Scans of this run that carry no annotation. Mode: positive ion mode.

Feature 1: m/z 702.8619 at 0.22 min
intense (>20%)	216.923,206.893,266.852,254.824,264.854,256.821,208.892,198.863,382.766,80.948,218.920,622.025,258.819
moderate (5-20%)	196.865,226.950,644.008,384.764,392.796,90.977,158.965,314.779,380.767

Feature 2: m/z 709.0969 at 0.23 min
intense (>20%)	622.029
moderate (5-20%)	88.077,623.031
faint (<5%)	540.006

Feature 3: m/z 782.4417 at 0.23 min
intense (>20%)	256.822,254.824,432.696,258.820,372.737,374.735,430.697,490.652,196.866,198.862,314.779,316.776
moderate (5-20%)	550.611,434.693,548.611,488.653,312.781,80.949,370.738,428.698,546.617,200.858

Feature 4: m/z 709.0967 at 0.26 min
intense (>20%)	622.029,88.077
moderate (5-20%)	623.033
faint (<5%)	540.010

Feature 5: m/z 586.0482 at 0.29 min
intense (>20%)	558.017,586.049
moderate (5-20%)	455.998,559.017,560.014,413.976,475.993,331.954,393.971,493.998,365.110

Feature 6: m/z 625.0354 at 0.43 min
intense (>20%)	622.029,623.032
moderate (5-20%)	540.006
faint (<5%)	477.989,558.016

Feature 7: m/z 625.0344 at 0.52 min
intense (>20%)	622.029,623.032
moderate (5-20%)	540.006
faint (<5%)	477.990,558.018

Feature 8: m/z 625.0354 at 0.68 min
intense (>20%)	622.029
moderate (5-20%)	623.032,540.007
faint (<5%)	477.991,558.018

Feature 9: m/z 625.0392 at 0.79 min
intense (>20%)	622.029,623.032
moderate (5-20%)	540.007
faint (<5%)	477.990,558.018

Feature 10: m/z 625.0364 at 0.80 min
intense (>20%)	622.029
moderate (5-20%)	623.031,540.007
faint (<5%)	477.990,558.018,393.971

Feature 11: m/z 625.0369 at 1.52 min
intense (>20%)	622.029
moderate (5-20%)	623.032,540.007
faint (<5%)	477.990,558.017

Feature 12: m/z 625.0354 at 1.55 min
intense (>20%)	622.029
moderate (5-20%)	623.032,540.007
faint (<5%)	477.989,558.018

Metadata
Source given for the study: food metagenome
Instrument: maXis
Study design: Untargeted metabolomics of food samples from an Amazonian community along an urbanization gradient, compared with foods from a New York setting. Foods were extracted in ethanol and profiled by LC-MS/MS; no intervention design.
Preparation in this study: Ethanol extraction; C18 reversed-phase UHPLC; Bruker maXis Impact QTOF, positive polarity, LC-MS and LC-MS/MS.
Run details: setting: Amazon food; extract: ethanol; method: C18 RP-UHPLC, maXis Impact, positive mode; food: Rice; material: food
Data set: UrbanizationGradient Foods
